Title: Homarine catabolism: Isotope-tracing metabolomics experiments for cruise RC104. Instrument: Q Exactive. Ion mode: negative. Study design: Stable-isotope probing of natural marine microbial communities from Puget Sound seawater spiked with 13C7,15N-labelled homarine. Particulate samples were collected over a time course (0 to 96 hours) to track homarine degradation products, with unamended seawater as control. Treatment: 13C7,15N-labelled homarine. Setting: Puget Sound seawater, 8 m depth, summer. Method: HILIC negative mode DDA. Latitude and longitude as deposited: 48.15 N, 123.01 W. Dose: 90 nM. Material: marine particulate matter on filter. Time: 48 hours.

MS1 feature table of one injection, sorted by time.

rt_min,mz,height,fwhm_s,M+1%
3.94,138.9404,1.5e4,46,-
3.94,211.9115,1.5e4,20,-
3.96,189.0759,2.9e4,38,-
3.96,227.1033,1.7e4,27,-
3.96,180.0706,1.4e4,37,-
3.98,82.0285,6.4e4,11,-
3.98,148.9232,4.9e4,22,-
3.98,191.0552,2.1e4,24,-
4.01,99.0074,1.8e4,29,-
4.01,127.0388,1.6e4,32,-
4.05,111.0187,1.1e5,22,-
4.05,123.9008,4.4e4,96,-
4.05,279.1347,1.8e4,39,-
4.08,118.9408,1.4e4,30,-
4.10,212.0546,1.0e5,44,-
4.12,61.1150,9.6e4,14,-
4.12,211.2790,5.0e4,20,-
4.12,61.0364,1.5e4,14,-
4.14,212.0170,3.6e4,22,-
4.16,219.0800,2.2e4,32,-
4.16,145.0859,1.8e4,35,-
4.18,187.1079,9.9e4,50,-
4.18,138.0549,1.5e4,33,-
4.21,160.9533,1.4e4,38,-
4.21,103.9189,1.4e4,22,-
4.23,160.9715,2.0e4,26,-
4.23,244.9053,1.4e4,16,-
4.25,131.0702,1.7e4,46,-
4.27,92.0240,8.2e4,6,-
4.27,99.0186,6.0e4,12,-
4.27,68.0129,4.3e4,10,-
4.27,212.1308,3.9e4,28,-
4.27,147.0664,3.9e4,6,-
4.27,66.0085,2.2e4,7,-
4.27,113.0344,1.4e4,10,-
4.27,119.0238,1.4e4,12,-
4.32,61.0168,2.5e4,6,-
4.32,212.0262,1.3e4,26,-
4.33,61.1149,7.0e4,6,-
4.33,211.2791,3.9e4,8,-
4.33,61.0361,3.8e4,21,-
4.33,123.0269,1.7e4,23,-
4.36,248.1136,2.0e4,24,-
4.36,251.1034,1.9e4,50,-
4.36,82.0478,1.8e4,42,-
4.36,110.9567,1.6e4,8,-
4.36,200.0017,1.6e4,20,-
4.38,61.0008,1.1e5,11,-
4.38,288.1562,1.8e4,26,-
4.38,159.0288,1.7e4,21,-
4.40,167.9307,4.8e4,133,-
4.40,88.0391,4.7e4,24,-
4.40,153.0546,2.6e4,31,-
4.40,61.0041,1.5e4,37,-
4.43,102.0547,6.9e4,214,-
4.43,172.9569,4.3e4,131,-
4.43,474.2855,1.8e4,16,-
4.43,131.0596,1.4e4,15,-
4.45,109.0646,3.0e4,30,-
4.45,185.0109,1.7e4,11,-
4.45,236.1243,1.5e4,24,-
4.47,169.9278,2.0e4,29,-
4.47,272.0184,1.4e4,12,-
4.49,61.1149,7.2e4,11,-
4.49,134.0348,5.8e4,6,-
4.49,133.0508,5.1e4,6,-
4.49,99.0187,5.1e4,12,-
4.49,124.0504,5.1e4,13,-
4.49,131.0351,4.0e4,13,-
4.49,163.0615,3.5e4,19,-
4.49,171.0664,3.5e4,6,-
4.49,147.0665,3.0e4,31,-
4.49,149.0458,1.8e4,16,-
4.49,90.0084,1.5e4,13,-
4.52,155.0009,1.3e4,18,-
4.52,244.0394,1.3e4,29,-
4.54,213.5129,1.6e4,20,-
4.56,164.0013,2.5e4,29,-
4.58,165.0771,1.4e4,16,-
4.60,141.0003,7.6e4,22,-
4.60,133.0507,3.4e4,13,-
4.60,185.0116,3.4e4,14,-
4.60,61.0167,3.3e4,10,-
4.60,171.0666,2.6e4,9,-
4.60,198.0779,1.5e4,21,-
4.64,61.0007,1.1e5,7,-
4.64,207.0882,8.1e4,28,-
4.64,213.0112,6.3e4,34,-
4.67,132.8667,1.8e4,24,-
4.67,212.0252,1.8e4,83,-
4.67,97.0282,1.4e4,49,-
4.69,87.0074,1.2e5,29,-
4.69,90.9700,5.4e4,117,-
4.69,66.0084,2.6e4,24,-
4.69,65.9972,2.6e4,36,-
4.69,212.1236,1.8e4,13,-
4.71,103.0387,4.0e4,28,-
4.71,212.1313,3.5e4,14,-
4.71,168.0591,2.0e4,37,-
4.73,61.0005,1.1e5,8,-
4.73,281.2482,1.6e4,78,-
4.76,157.0509,3.9e4,8,-
4.76,61.0361,3.5e4,59,-
4.76,131.0351,3.3e4,6,-
4.76,244.9054,1.6e4,46,-
4.78,158.0072,6.2e4,159,-
4.78,61.0170,3.5e4,12,-
4.80,61.1149,9.1e4,8,-
4.80,145.0509,6.8e4,6,-
4.80,139.0059,5.1e4,28,-
4.80,135.0430,2.7e4,9,-
4.80,121.0395,1.6e4,36,-
4.84,152.0376,6.1e4,23,-
4.84,108.9951,2.4e4,8,-
4.87,329.0847,2.5e4,26,-
4.89,61.0004,1.1e5,7,-
4.89,96.9835,2.2e4,38,-
4.89,235.9531,1.4e4,61,-
4.89,207.9441,1.3e4,13,-
4.91,158.9553,1.6e4,55,-
4.91,101.0231,1.4e4,57,-
4.93,217.1185,8.0e4,41,21
4.93,88.0391,3.8e4,28,-
4.93,266.0892,2.0e4,20,-
4.95,236.1243,1.7e4,45,-
4.95,100.0027,1.6e4,69,-
4.97,108.9952,4.3e4,14,-
4.97,212.0185,2.9e4,26,-
4.97,121.0752,2.0e4,38,-
5.00,145.0508,6.8e4,7,-
5.00,111.0551,4.6e4,8,-
5.00,243.1597,1.9e4,24,-
5.00,288.0712,1.7e4,25,-
5.04,133.0507,4.1e4,8,-
5.04,131.0351,3.5e4,9,-
5.04,133.0393,1.3e4,8,-
5.06,125.8989,2.0e4,28,-
5.06,61.0023,1.8e4,88,-
5.06,151.0059,1.3e4,25,-
5.09,258.1456,3.7e4,97,-
5.15,137.0435,4.2e4,27,-
5.15,145.0507,3.8e4,8,-
5.15,137.0498,3.8e4,27,-
5.15,61.0167,2.2e4,17,-
5.15,281.2482,1.8e4,74,-
5.17,61.0364,1.6e4,12,-
5.19,61.1150,8.5e4,22,-
5.19,65.0132,5.2e4,6,-
5.19,133.0508,3.7e4,6,-
5.19,138.0468,2.0e4,19,-
5.22,246.9294,1.6e4,40,-
5.22,115.0055,1.5e4,17,-
5.24,139.0501,1.4e4,23,-
5.24,74.9894,1.3e4,19,-
5.26,172.0969,2.4e4,41,-
5.26,188.9045,1.8e4,14,-
5.26,221.0923,1.6e4,34,-
5.26,215.0919,1.5e4,5,-
5.29,61.1150,9.8e4,25,-
5.29,211.2788,5.5e4,20,-
5.29,212.8741,5.5e4,20,-
5.29,211.8820,1.8e4,12,-
5.29,118.9408,1.3e4,37,-
5.31,251.1285,2.6e4,62,-
5.33,92.0241,8.6e4,6,-
5.33,145.0508,7.7e4,8,-
5.33,82.0285,7.4e4,8,-
5.33,134.0347,6.4e4,6,-
5.33,105.0445,6.3e4,7,-
5.33,133.0506,5.6e4,7,-
5.33,136.0504,5.5e4,6,-
5.33,130.0398,5.4e4,6,-
5.33,124.0504,5.2e4,6,-
5.33,148.0505,5.0e4,6,-
5.33,159.0664,4.5e4,7,-
5.33,111.0551,4.4e4,6,-
5.33,150.0661,4.3e4,6,-
5.33,118.0398,4.3e4,8,-
5.33,110.0347,4.1e4,7,-
5.33,61.0166,3.9e4,9,-
5.33,68.0129,3.6e4,7,-
5.33,95.0238,3.6e4,8,-
5.33,157.0509,3.4e4,21,-
5.33,134.0711,3.0e4,6,-
5.33,131.0350,2.9e4,8,-
5.33,235.9531,2.1e4,16,-
5.33,173.0815,1.9e4,13,-
5.33,252.9297,1.9e4,9,-
5.33,144.0556,1.7e4,4,-
5.33,113.0343,1.3e4,24,-
5.35,65.0132,7.5e4,5,-
5.35,121.0507,5.5e4,8,-
5.35,122.0347,4.3e4,20,-
5.35,147.0665,3.5e4,9,-
5.35,138.0662,3.2e4,8,-
5.35,162.0662,3.0e4,9,-
5.35,207.9443,2.0e4,8,-
5.35,121.0394,1.8e4,8,-
5.38,186.9577,1.8e4,10,-
5.38,161.0449,1.3e4,16,-
